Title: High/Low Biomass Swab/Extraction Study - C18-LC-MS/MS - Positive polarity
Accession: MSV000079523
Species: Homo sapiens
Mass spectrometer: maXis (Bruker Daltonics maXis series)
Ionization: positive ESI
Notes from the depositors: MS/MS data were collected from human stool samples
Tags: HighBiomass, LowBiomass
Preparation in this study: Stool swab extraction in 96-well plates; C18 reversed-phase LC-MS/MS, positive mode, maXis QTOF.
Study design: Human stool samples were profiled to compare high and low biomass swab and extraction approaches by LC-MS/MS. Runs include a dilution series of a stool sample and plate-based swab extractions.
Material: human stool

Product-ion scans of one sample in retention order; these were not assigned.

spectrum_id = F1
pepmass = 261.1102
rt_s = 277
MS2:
[88.0742,7%]|[106.0901,4%]|[121.0328,3%]|[135.8300,4%]|[144.0005,4%]|[144.9933,5%]|[156.1042,4%]|[161.0907,4%]|[162.0105,10%]|[188.0704,3%]
[205.0845,4%]|[215.0417,4%]|[220.0924,4%]|[225.0965,4%]|[229.1625,4%]|[235.0995,4%]|[237.0576,4%]|[238.1088,4%]|[248.0711,4%]|[251.0833,3%]
[259.0850,4%]|[261.1097,100%]

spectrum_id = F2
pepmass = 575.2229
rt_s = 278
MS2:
[127.9422,13%]|[253.0688,16%]|[261.1111,56%]|[261.1597,10%]|[262.1110,15%]|[277.1505,13%]|[279.2098,10%]|[310.0812,13%]|[323.0809,10%]|[323.2310,11%]
[337.1040,100%]|[338.1072,25%]|[340.1136,13%]|[351.1764,11%]|[355.0769,11%]|[365.1346,48%]|[403.9586,10%]|[421.2302,12%]|[469.5406,13%]|[497.0964,11%]
[526.4318,11%]|[541.2276,10%]

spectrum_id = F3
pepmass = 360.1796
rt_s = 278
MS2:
[105.0340,31%]|[115.0434,8%]|[158.1093,8%]|[163.0752,100%]|[164.0750,8%]|[165.0845,7%]|[180.0757,8%]|[202.9716,8%]|[211.0899,8%]|[238.9532,7%]
[240.2334,7%]|[247.1357,7%]|[250.1202,8%]|[273.9920,7%]|[317.1971,8%]|[322.1417,7%]|[326.9448,10%]|[331.6566,10%]|[340.1393,9%]|[343.0385,7%]
[347.1530,9%]|[354.1521,8%]

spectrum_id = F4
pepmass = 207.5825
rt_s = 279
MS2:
[77.0355,53%]|[97.9436,59%]|[105.0377,88%]|[123.9758,62%]|[125.9841,81%]|[141.0510,67%]|[143.9966,56%]|[145.0962,67%]|[147.1221,100%]|[148.0786,64%]
[160.9972,83%]|[163.1131,77%]|[168.0068,60%]|[168.0377,65%]|[169.0562,83%]|[171.0121,51%]|[185.0182,58%]|[186.0907,85%]|[191.1393,55%]|[195.0457,76%]
[196.0723,87%]|[197.0500,60%]

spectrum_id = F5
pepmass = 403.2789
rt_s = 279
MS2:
[194.0779,9%]|[203.0395,7%]|[211.1025,11%]|[215.0745,7%]|[224.0863,9%]|[226.2169,100%]|[227.2187,31%]|[229.0420,7%]|[233.0432,7%]|[234.9043,8%]
[240.2210,7%]|[242.9125,8%]|[309.1330,7%]|[312.0447,8%]|[317.1616,8%]|[319.0977,8%]|[337.0995,12%]|[353.6732,8%]|[355.1123,14%]|[366.2984,9%]
[401.2058,7%]|[403.2729,7%]

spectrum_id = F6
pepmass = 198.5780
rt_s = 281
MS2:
[79.0536,31%]|[91.0527,25%]|[92.0113,32%]|[105.0334,38%]|[107.0496,36%]|[123.1307,33%]|[126.0914,35%]|[130.9666,24%]|[138.0823,43%]|[151.0353,34%]
[155.0182,27%]|[155.0369,33%]|[156.9664,33%]|[169.0598,90%]|[170.0619,27%]|[177.0074,34%]|[178.0644,100%]|[179.1112,25%]|[186.0555,32%]|[187.0720,32%]
[195.0486,40%]|[196.0746,32%]

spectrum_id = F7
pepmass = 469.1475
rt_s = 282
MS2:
[128.1087,10%]|[153.0751,16%]|[154.0557,11%]|[163.0701,19%]|[167.1063,12%]|[191.1203,12%]|[225.1056,13%]|[261.1154,12%]|[267.0922,11%]|[281.1435,13%]
[300.1597,14%]|[307.1580,10%]|[315.1681,15%]|[322.1990,15%]|[325.1440,15%]|[339.1429,12%]|[340.1322,18%]|[354.2347,12%]|[355.1259,16%]|[373.9717,14%]
[406.6727,12%]|[469.1457,100%]

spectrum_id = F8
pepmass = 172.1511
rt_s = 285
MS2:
[84.0881,15%]|[98.9734,16%]|[104.9657,12%]|[113.1342,14%]|[114.0894,26%]|[122.0871,15%]|[125.0975,21%]|[128.1036,23%]|[128.1266,17%]|[130.1192,12%]
[131.9330,10%]|[137.0972,17%]|[142.1156,10%]|[148.0375,12%]|[150.0112,12%]|[150.0473,20%]|[155.1070,28%]|[156.1379,17%]|[159.0506,13%]|[160.0778,17%]
[163.1131,9%]|[172.1507,100%]

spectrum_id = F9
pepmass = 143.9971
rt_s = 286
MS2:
[84.9626,97%]|[85.0059,24%]|[97.9940,55%]|[101.0832,44%]|[104.0083,100%]|[109.1005,68%]|[109.1208,46%]|[120.0593,53%]|[121.9644,51%]|[122.0169,54%]
[124.1455,56%]|[125.0932,53%]|[126.9972,65%]|[129.0646,79%]|[131.9628,42%]|[140.1765,20%]|[143.9963,82%]

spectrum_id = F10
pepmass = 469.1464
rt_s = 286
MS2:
[139.0419,17%]|[177.0471,20%]|[206.7908,18%]|[225.0488,21%]|[257.0825,19%]|[261.1077,41%]|[299.1306,20%]|[301.0386,18%]|[301.1042,18%]|[322.1597,17%]
[331.2188,17%]|[344.1259,31%]|[349.1452,17%]|[353.1989,18%]|[357.1669,18%]|[359.2289,18%]|[366.1465,20%]|[407.0816,18%]|[411.1380,18%]|[426.1617,20%]
[467.2929,18%]|[469.1448,100%]

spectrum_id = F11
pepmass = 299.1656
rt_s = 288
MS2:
[87.0435,32%]|[107.0498,74%]|[111.1111,33%]|[121.1006,38%]|[139.1145,39%]|[184.0757,32%]|[219.1173,42%]|[223.1559,37%]|[227.0816,37%]|[231.0596,40%]
[239.2321,64%]|[240.2357,100%]|[243.1358,41%]|[244.1351,44%]|[252.1525,47%]|[257.2502,41%]|[263.2395,35%]|[273.1601,36%]|[276.0958,43%]|[280.2207,35%]
[283.1801,70%]|[285.2889,39%]

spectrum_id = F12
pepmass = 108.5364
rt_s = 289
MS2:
[87.0028,72%]|[88.0220,67%]|[94.0518,53%]|[97.0328,100%]|[98.0126,75%]|[98.9735,54%]

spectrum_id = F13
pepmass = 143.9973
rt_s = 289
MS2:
[74.8903,22%]|[84.9592,69%]|[101.1152,6%]|[103.0739,17%]|[103.9539,32%]|[104.0045,32%]|[121.9687,32%]|[122.0261,39%]|[125.9820,38%]|[126.0512,33%]
[129.0621,28%]|[131.9628,18%]|[143.9948,100%]

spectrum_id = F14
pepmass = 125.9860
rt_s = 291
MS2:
[84.0809,30%]|[84.9600,100%]|[96.0756,5%]|[102.9751,25%]|[108.0580,35%]|[109.0357,21%]|[109.0959,18%]|[115.0509,39%]|[115.1416,11%]|[124.0060,21%]

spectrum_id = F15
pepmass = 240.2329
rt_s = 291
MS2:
[81.0711,20%]|[99.0408,20%]|[105.0331,70%]|[106.0380,19%]|[109.0606,20%]|[121.0985,21%]|[157.0338,17%]|[160.9916,23%]|[163.0736,100%]|[164.0808,22%]
[172.0878,17%]|[179.1087,23%]|[181.1099,17%]|[198.0424,21%]|[199.0502,18%]|[200.0086,21%]|[201.0898,22%]|[207.0626,22%]|[212.0619,22%]|[221.0966,19%]
[238.1336,26%]|[240.2329,30%]

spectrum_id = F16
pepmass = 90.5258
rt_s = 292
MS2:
[79.0190,100%]|[79.5175,27%]|[85.5218,45%]|[88.0224,98%]|[88.1339,17%]|[88.5320,25%]|[90.5279,70%]

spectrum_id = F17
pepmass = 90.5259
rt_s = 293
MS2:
[77.9983,37%]|[79.0201,21%]|[79.5193,28%]|[81.3577,12%]|[88.0245,100%]|[88.5258,32%]|[90.5270,35%]

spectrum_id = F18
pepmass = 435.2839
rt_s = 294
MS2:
[104.0491,18%]|[127.1137,19%]|[139.0583,20%]|[163.0745,19%]|[227.1191,21%]|[247.1389,16%]|[255.0908,19%]|[261.1099,17%]|[263.1395,20%]|[265.0685,22%]
[269.0583,18%]|[291.1586,19%]|[291.1824,20%]|[309.1454,22%]|[319.8799,23%]|[337.0846,18%]|[364.1861,25%]|[373.1147,17%]|[411.0545,18%]|[419.2617,18%]
[421.3405,18%]|[435.2776,100%]

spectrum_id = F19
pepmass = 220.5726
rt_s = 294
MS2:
[97.9929,41%]|[105.0330,37%]|[118.0116,18%]|[141.9617,23%]|[162.0106,46%]|[163.0777,30%]|[164.0898,40%]|[178.0008,34%]|[179.0025,43%]|[185.0508,40%]
[190.0552,36%]|[192.0504,49%]|[198.9302,45%]|[199.0452,26%]|[201.1488,33%]|[202.1115,33%]|[209.0211,44%]|[209.0687,100%]|[210.1350,50%]|[218.9878,15%]

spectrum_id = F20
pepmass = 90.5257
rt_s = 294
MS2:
[76.5146,45%]|[78.4978,44%]|[79.0177,54%]|[88.0231,100%]|[90.5279,47%]

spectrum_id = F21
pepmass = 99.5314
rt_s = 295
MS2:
[87.0046,43%]|[88.0033,67%]|[88.0231,100%]|[97.0245,86%]|[98.0184,72%]

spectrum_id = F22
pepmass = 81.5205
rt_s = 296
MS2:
[79.0170,100%]

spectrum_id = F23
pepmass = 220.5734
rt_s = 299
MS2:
[97.9920,32%]|[105.0329,100%]|[108.0559,31%]|[113.9797,28%]|[127.0353,31%]|[131.0008,37%]|[134.9395,22%]|[143.9968,29%]|[160.9919,37%]|[161.0908,26%]
[162.0638,27%]|[163.0742,39%]|[178.1229,27%]|[179.0040,41%]|[185.0942,43%]|[198.9499,21%]|[202.0212,31%]|[203.0965,30%]|[203.1446,46%]|[203.1673,21%]
[209.0643,69%]|[215.0253,28%]

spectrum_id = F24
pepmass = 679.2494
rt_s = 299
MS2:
[163.0878,3%]|[246.1521,3%]|[273.1009,3%]|[308.9968,3%]|[320.0433,3%]|[336.2271,3%]|[337.1068,54%]|[338.1083,17%]|[345.6654,5%]|[363.0826,3%]
[363.2190,3%]|[365.1356,100%]|[366.1374,28%]|[416.1652,3%]|[451.6966,3%]|[452.0854,4%]|[474.9585,3%]|[475.1058,4%]|[493.5299,4%]|[559.2051,5%]
[575.0472,4%]|[581.6358,3%]

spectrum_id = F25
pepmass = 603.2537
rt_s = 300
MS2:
[147.0884,18%]|[205.9966,16%]|[229.0902,18%]|[241.0908,19%]|[243.1636,17%]|[261.1106,48%]|[297.1531,19%]|[330.9835,21%]|[335.1889,15%]|[337.1081,27%]
[365.1409,100%]|[365.1920,19%]|[366.1382,47%]|[457.1300,17%]|[505.3218,16%]|[531.1683,16%]|[541.2415,16%]|[543.4407,16%]|[555.2066,16%]|[565.2252,17%]
[595.7358,17%]|[601.3685,17%]

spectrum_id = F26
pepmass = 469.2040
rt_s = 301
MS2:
[93.0747,38%]|[107.0475,36%]|[121.1115,38%]|[162.0105,38%]|[214.2473,35%]|[261.1092,51%]|[269.1299,42%]|[289.1096,33%]|[308.0993,36%]|[311.1955,40%]
[312.1573,33%]|[349.1636,40%]|[352.0935,38%]|[355.6616,40%]|[365.0021,35%]|[368.0815,34%]|[392.2131,41%]|[409.1057,34%]|[424.1732,36%]|[430.1891,36%]
[467.3116,39%]|[469.2072,100%]

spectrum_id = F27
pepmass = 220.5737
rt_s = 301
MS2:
[105.0304,100%]|[106.0399,65%]|[119.0831,36%]|[151.0841,35%]|[152.8709,54%]|[160.9864,73%]|[161.0881,52%]|[161.9902,46%]|[162.1016,36%]|[165.9926,30%]
[167.9760,54%]|[176.1012,58%]|[177.0312,46%]|[178.1068,53%]|[179.0002,41%]|[197.0083,38%]|[197.0501,20%]|[198.9581,36%]|[203.0368,29%]|[208.1136,66%]
[209.0296,71%]|[209.0608,86%]

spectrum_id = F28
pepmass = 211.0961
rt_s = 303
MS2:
[105.0352,58%]|[105.0697,38%]|[106.0358,42%]|[109.1041,38%]|[125.9844,36%]|[133.0247,30%]|[149.0620,100%]|[150.0644,55%]|[155.0691,40%]|[160.0602,34%]
[165.1279,33%]|[167.0188,35%]|[169.0833,37%]|[183.1462,44%]|[189.0151,34%]|[192.1027,32%]|[193.1217,38%]|[195.0819,29%]|[195.1347,40%]|[198.0142,38%]
[206.0937,32%]|[209.0296,32%]

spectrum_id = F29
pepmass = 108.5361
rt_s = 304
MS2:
[97.5188,83%]|[98.0146,76%]|[98.5126,100%]

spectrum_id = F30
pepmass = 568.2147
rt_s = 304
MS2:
[111.0504,26%]|[189.1246,27%]|[194.0774,39%]|[226.1120,33%]|[230.2415,51%]|[253.1292,34%]|[254.1005,27%]|[258.0910,28%]|[263.1752,29%]|[279.0174,26%]
[325.1429,31%]|[337.1075,100%]|[338.1089,44%]|[359.1010,29%]|[365.1507,27%]|[405.1867,26%]|[416.1779,29%]|[513.1515,27%]|[529.3514,32%]|[553.1993,30%]
[565.3818,45%]|[566.3769,27%]

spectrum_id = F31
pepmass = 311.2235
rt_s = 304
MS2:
[99.0448,71%]|[99.0812,100%]|[105.0698,69%]|[117.0933,70%]|[121.0985,56%]|[125.1022,61%]|[137.0983,53%]|[149.0967,55%]|[161.0605,54%]|[163.1108,70%]
[177.1372,62%]|[189.1109,62%]|[193.1652,67%]|[198.0732,64%]|[237.0548,76%]|[247.0735,63%]|[271.0581,61%]|[271.2676,57%]|[275.0728,63%]|[292.1163,56%]
[293.1514,67%]|[309.1440,57%]

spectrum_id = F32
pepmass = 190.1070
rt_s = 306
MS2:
[82.0137,30%]|[87.0465,24%]|[119.0442,24%]|[119.9788,25%]|[125.9822,21%]|[130.0853,100%]|[147.9967,41%]|[148.0910,26%]|[149.0944,24%]|[149.9661,22%]
[167.9762,56%]|[169.0448,29%]|[170.0285,22%]|[172.0931,22%]|[172.9715,24%]|[178.1151,28%]|[178.9971,21%]|[179.0423,30%]|[180.0413,22%]|[183.0335,23%]
[187.0497,28%]|[187.0687,50%]

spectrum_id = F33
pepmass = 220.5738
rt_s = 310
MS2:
[83.9296,67%]|[102.9710,73%]|[105.0392,100%]|[106.0359,31%]|[117.0008,61%]|[143.9968,53%]|[159.0859,62%]|[159.1185,66%]|[160.0830,55%]|[160.9949,55%]
[161.0933,54%]|[169.0446,52%]|[178.9198,62%]|[178.9995,45%]|[182.1039,49%]|[188.1006,57%]|[189.0589,66%]|[205.0932,38%]|[209.0672,74%]|[209.2310,43%]
[214.1166,37%]|[214.9815,54%]

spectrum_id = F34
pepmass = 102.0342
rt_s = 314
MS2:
[79.0181,100%]|[88.0221,75%]|[97.0307,24%]|[100.0317,46%]

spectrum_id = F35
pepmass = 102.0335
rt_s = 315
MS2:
[79.0201,100%]|[79.0819,6%]|[82.0136,2%]|[84.9591,29%]|[88.0231,98%]|[91.0231,28%]|[97.0271,33%]|[99.8795,27%]|[100.0325,31%]|[100.0464,46%]

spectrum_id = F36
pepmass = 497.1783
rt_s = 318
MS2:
[125.1020,9%]|[129.0582,10%]|[155.1062,9%]|[221.1142,8%]|[224.0924,10%]|[233.0805,14%]|[266.9296,11%]|[324.9025,9%]|[341.0603,10%]|[341.1705,9%]
[374.1022,9%]|[375.1412,9%]|[381.0703,9%]|[406.6604,9%]|[412.1152,11%]|[439.3091,9%]|[453.2742,10%]|[461.1089,9%]|[464.2051,10%]|[475.2186,11%]
[495.2762,10%]|[497.1758,100%]

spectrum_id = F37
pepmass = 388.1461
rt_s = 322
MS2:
[107.0845,25%]|[136.9165,20%]|[156.9214,21%]|[165.1151,20%]|[183.1757,30%]|[236.1584,18%]|[239.1286,42%]|[257.1424,45%]|[275.1562,38%]|[278.1873,21%]
[293.1702,25%]|[299.1131,21%]|[331.1859,22%]|[341.1393,37%]|[343.2667,18%]|[347.1273,20%]|[349.1165,21%]|[355.1667,23%]|[365.1353,100%]|[366.1384,39%]
[379.1450,19%]|[383.1391,24%]

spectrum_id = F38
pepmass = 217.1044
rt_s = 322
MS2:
[105.0337,90%]|[109.1082,43%]|[127.0733,55%]|[137.0585,43%]|[150.0545,40%]|[157.0260,48%]|[158.0817,57%]|[160.9871,43%]|[168.0996,50%]|[171.0875,48%]
[172.1006,41%]|[181.0106,42%]|[185.0452,49%]|[185.1011,99%]|[186.1151,64%]|[194.1111,42%]|[195.0449,51%]|[195.0735,42%]|[197.0112,49%]|[203.1189,52%]
[215.1562,44%]|[217.1081,100%]

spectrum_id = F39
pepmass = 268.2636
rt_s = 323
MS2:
[95.9215,13%]|[97.1012,11%]|[101.0656,19%]|[104.9656,9%]|[109.1081,9%]|[119.0894,9%]|[120.0917,10%]|[135.0778,18%]|[145.0386,10%]|[169.0546,13%]
[186.1068,10%]|[209.1558,9%]|[227.0792,14%]|[229.0719,10%]|[236.0880,10%]|[237.2165,15%]|[239.1558,10%]|[239.7988,10%]|[245.0893,11%]|[251.1964,10%]
[253.1697,10%]|[268.2605,100%]

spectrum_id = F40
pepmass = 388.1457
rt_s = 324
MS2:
[136.9203,94%]|[136.9466,52%]|[154.9333,58%]|[164.0768,50%]|[172.9466,44%]|[207.0678,62%]|[223.1496,45%]|[238.0870,41%]|[239.1315,54%]|[257.1424,94%]
[262.7554,46%]|[275.1526,60%]|[305.1091,48%]|[323.1195,45%]|[331.1881,61%]|[341.1309,83%]|[347.1229,76%]|[359.1502,73%]|[364.1456,62%]|[365.1324,57%]
[373.0680,40%]|[383.1331,100%]

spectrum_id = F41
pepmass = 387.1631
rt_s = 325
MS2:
[84.0517,24%]|[136.9228,36%]|[154.9352,24%]|[197.9974,24%]|[239.1306,40%]|[240.1317,25%]|[257.1468,37%]|[272.0144,21%]|[275.1549,21%]|[281.0399,24%]
[321.2252,27%]|[323.1177,36%]|[324.1646,23%]|[325.1086,22%]|[341.1306,100%]|[341.1742,22%]|[342.1257,26%]|[347.1122,27%]|[359.1360,44%]|[364.1501,30%]
[365.1344,39%]|[367.1704,22%]

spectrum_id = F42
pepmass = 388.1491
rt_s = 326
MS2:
[136.9214,20%]|[138.9176,26%]|[153.0948,14%]|[154.9304,19%]|[192.8822,20%]|[201.1375,15%]|[240.1371,23%]|[257.1391,25%]|[275.1516,16%]|[278.0417,12%]
[331.1950,12%]|[338.1220,18%]|[341.1311,100%]|[342.1387,16%]|[342.1922,13%]|[345.1393,14%]|[347.1228,25%]|[355.9205,13%]|[359.1520,28%]|[360.1441,17%]
[364.1418,26%]|[365.1320,33%]

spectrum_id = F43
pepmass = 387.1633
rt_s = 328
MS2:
[95.0473,27%]|[123.1197,23%]|[154.9334,32%]|[212.8905,23%]|[239.1358,51%]|[245.1581,24%]|[257.1419,44%]|[275.1519,46%]|[294.2846,29%]|[296.1121,44%]
[307.1478,23%]|[320.6732,25%]|[323.1255,23%]|[341.1293,100%]|[342.1330,45%]|[344.1773,24%]|[347.1191,24%]|[349.7100,28%]|[359.1432,43%]|[365.1333,68%]
[377.1554,26%]|[385.2979,36%]

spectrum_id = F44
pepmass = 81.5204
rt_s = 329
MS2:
[79.0177,100%]|[79.9221,54%]

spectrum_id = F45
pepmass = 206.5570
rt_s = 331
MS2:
[77.0041,5%]|[105.0348,100%]|[106.0369,16%]|[116.9964,6%]|[132.9752,6%]|[145.0962,8%]|[150.9863,7%]|[160.9907,37%]|[161.9952,4%]|[177.0023,5%]
[177.0355,4%]|[179.0023,28%]|[180.0036,6%]|[181.0080,5%]|[183.0009,4%]|[186.0406,11%]|[195.0097,4%]|[195.0485,40%]|[195.1152,6%]|[197.0131,40%]
[198.0185,5%]|[204.0543,25%]

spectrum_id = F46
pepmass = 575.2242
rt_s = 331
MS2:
[95.0841,7%]|[149.0552,13%]|[206.8335,6%]|[223.0755,7%]|[227.0514,7%]|[247.0794,7%]|[261.1098,37%]|[262.1115,17%]|[263.1112,6%]|[267.0139,6%]
[280.1373,6%]|[327.0920,6%]|[337.1055,100%]|[338.1063,12%]|[339.1059,9%]|[350.0966,8%]|[371.0856,7%]|[396.3503,8%]|[421.1892,7%]|[531.1544,6%]
[547.2198,7%]|[559.3320,6%]

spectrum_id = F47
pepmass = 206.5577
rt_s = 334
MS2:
[77.0372,5%]|[105.0337,100%]|[106.0383,14%]|[125.9863,5%]|[141.0085,6%]|[160.9914,20%]|[161.9865,5%]|[163.0039,5%]|[166.9801,5%]|[177.0416,6%]
[178.0112,6%]|[179.0027,29%]|[186.0404,11%]|[187.0411,6%]|[194.9735,9%]|[195.0498,66%]|[196.0464,5%]|[196.1162,5%]|[197.0143,11%]|[199.0029,5%]
[204.0526,22%]|[205.0535,5%]

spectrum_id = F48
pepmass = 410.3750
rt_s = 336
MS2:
[105.0350,17%]|[149.0610,16%]|[149.1306,20%]|[163.1524,15%]|[169.1065,11%]|[171.1630,13%]|[211.2287,12%]|[235.2063,12%]|[293.2737,13%]|[303.3113,13%]
[321.3220,12%]|[331.3019,11%]|[333.3128,12%]|[333.3362,11%]|[334.0979,13%]|[339.3486,13%]|[348.3237,16%]|[358.3090,22%]|[376.3224,65%]|[377.3224,21%]
[393.3401,17%]|[410.3770,100%]

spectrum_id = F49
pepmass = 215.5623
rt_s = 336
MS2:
[81.0352,31%]|[105.0325,100%]|[121.0831,5%]|[126.9972,18%]|[155.1013,18%]|[160.9835,16%]|[173.1508,19%]|[173.9838,2%]|[175.1106,15%]|[179.0019,21%]
[180.9920,17%]|[195.0510,48%]|[197.0099,34%]|[199.0171,18%]|[207.0538,20%]

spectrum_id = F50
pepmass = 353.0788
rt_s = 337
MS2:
[91.0527,34%]|[101.0433,36%]|[110.0303,41%]|[160.9949,44%]|[185.0752,35%]|[202.1003,34%]|[215.0602,33%]|[224.1550,39%]|[252.1968,34%]|[255.1671,29%]
[256.2799,38%]|[282.0143,27%]|[294.1450,43%]|[313.1862,43%]|[324.1255,27%]|[327.1787,41%]|[331.0525,30%]|[332.1971,33%]|[333.2519,38%]|[351.0910,31%]
[351.2116,63%]|[353.0832,100%]

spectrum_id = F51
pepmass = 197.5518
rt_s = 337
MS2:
[105.0325,100%]|[106.0387,22%]|[117.0030,11%]|[122.0126,8%]|[129.8904,7%]|[137.0935,9%]|[160.9926,17%]|[161.8411,5%]|[161.9954,12%]|[164.9901,13%]
[179.0020,15%]|[187.1093,4%]|[189.0398,8%]|[195.0493,30%]

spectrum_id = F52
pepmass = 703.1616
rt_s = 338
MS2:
[149.0603,6%]|[160.9915,19%]|[161.9954,6%]|[197.0810,6%]|[236.1098,7%]|[249.0455,9%]|[254.0821,6%]|[267.0509,10%]|[276.2611,7%]|[285.1937,6%]
[389.0440,50%]|[390.0448,18%]|[391.0480,26%]|[407.0568,100%]|[408.0542,32%]|[409.0568,24%]|[409.1158,6%]|[526.1449,6%]|[544.6469,7%]|[663.2740,10%]
[683.2522,7%]|[703.1644,31%]

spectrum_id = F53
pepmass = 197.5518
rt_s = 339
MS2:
[105.0327,98%]|[106.0338,15%]|[107.0352,42%]|[117.9986,45%]|[136.0804,46%]|[151.0353,57%]|[160.9940,42%]|[161.9928,41%]|[162.0637,50%]|[162.9832,43%]
[168.0688,34%]|[179.0010,100%]|[179.0314,33%]|[179.1485,58%]|[185.0480,25%]|[186.0582,50%]|[195.0492,30%]

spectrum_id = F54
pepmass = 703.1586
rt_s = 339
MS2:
[160.9936,35%]|[171.0980,18%]|[177.1238,20%]|[243.1699,18%]|[249.0554,23%]|[298.1616,21%]|[306.0090,22%]|[319.1938,24%]|[324.9168,18%]|[337.1017,33%]
[338.1073,22%]|[340.1100,21%]|[365.1360,21%]|[389.0388,27%]|[391.2255,21%]|[407.0562,100%]|[409.0576,30%]|[410.0634,19%]|[469.0770,19%]|[623.5981,19%]
[645.2996,26%]|[648.2696,20%]

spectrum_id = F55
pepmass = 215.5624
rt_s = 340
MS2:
[84.9637,45%]|[105.0319,69%]|[114.0900,57%]|[140.9378,43%]|[143.0035,45%]|[149.8160,7%]|[160.0854,75%]|[160.9917,65%]|[173.1512,56%]|[174.0624,57%]
[178.9968,69%]|[179.1085,61%]|[185.0480,72%]|[187.1038,100%]|[191.1586,27%]|[195.0500,77%]|[196.1135,69%]|[197.0083,59%]|[197.1116,72%]|[208.9405,59%]

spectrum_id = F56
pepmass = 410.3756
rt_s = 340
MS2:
[96.0385,17%]|[156.1404,14%]|[214.0437,15%]|[215.0805,15%]|[219.2143,16%]|[229.1414,16%]|[247.0795,16%]|[254.1390,15%]|[282.0875,14%]|[288.1403,19%]
[313.1995,14%]|[331.2476,14%]|[333.3009,16%]|[340.1430,15%]|[349.3363,14%]|[367.3640,16%]|[369.2038,16%]|[372.2011,15%]|[376.3166,43%]|[389.1322,14%]
[393.3479,29%]|[410.3769,100%]

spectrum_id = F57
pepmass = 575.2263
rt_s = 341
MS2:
[149.1015,21%]|[169.9738,14%]|[184.0730,14%]|[229.0753,22%]|[231.1261,14%]|[235.0905,17%]|[258.2816,26%]|[259.2816,16%]|[260.2763,12%]|[261.1105,86%]
[270.0114,15%]|[337.1057,100%]|[338.1079,38%]|[341.1192,14%]|[365.1350,17%]|[413.1250,15%]|[470.0493,15%]|[512.3903,13%]|[526.1949,16%]|[539.1756,12%]
[550.2009,15%]|[573.2971,16%]

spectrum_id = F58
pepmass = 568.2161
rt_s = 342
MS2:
[95.0823,22%]|[97.0994,24%]|[129.0510,18%]|[202.1115,23%]|[249.1245,23%]|[251.1275,18%]|[254.1036,43%]|[268.0808,21%]|[284.1517,23%]|[309.2137,19%]
[315.1151,20%]|[337.0517,21%]|[337.1029,100%]|[359.1385,19%]|[374.1716,20%]|[383.1608,22%]|[399.0745,19%]|[421.1936,24%]|[489.3123,18%]|[525.1464,22%]
[526.2405,20%]|[543.2816,18%]

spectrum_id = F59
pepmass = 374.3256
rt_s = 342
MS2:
[103.0497,19%]|[105.0350,19%]|[113.0983,18%]|[141.1338,19%]|[149.0581,56%]|[150.0644,27%]|[153.0898,22%]|[179.1006,22%]|[194.0614,20%]|[254.2480,44%]
[255.2323,100%]|[256.2458,36%]|[259.2836,23%]|[261.1107,34%]|[281.2468,19%]|[291.1044,22%]|[299.2509,40%]|[317.2220,21%]|[333.1683,25%]|[337.0955,27%]
[341.2147,20%]|[374.3243,73%]

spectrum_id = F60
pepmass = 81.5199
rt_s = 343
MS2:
[79.0149,69%]|[79.5210,100%]|[80.0164,61%]

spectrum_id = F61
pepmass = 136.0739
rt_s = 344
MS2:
[106.0400,38%]|[136.0744,100%]

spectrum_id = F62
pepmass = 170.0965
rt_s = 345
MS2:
[84.0863,13%]|[105.0351,8%]|[109.0315,18%]|[126.0646,17%]|[135.0780,13%]|[137.0470,15%]|[139.0466,2%]|[146.0246,11%]|[167.9709,16%]|[170.0949,100%]

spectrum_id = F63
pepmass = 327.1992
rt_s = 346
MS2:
[79.0025,42%]|[85.1031,43%]|[88.0351,37%]|[106.0441,49%]|[136.1385,42%]|[159.9749,41%]|[163.1134,44%]|[172.0904,37%]|[186.0286,40%]|[189.1273,45%]
[201.0616,66%]|[203.1050,42%]|[213.1316,39%]|[231.0598,49%]|[231.2325,38%]|[238.9258,44%]|[240.1316,39%]|[245.0775,40%]|[267.2711,52%]|[288.1110,49%]
[305.7068,41%]|[327.1990,100%]
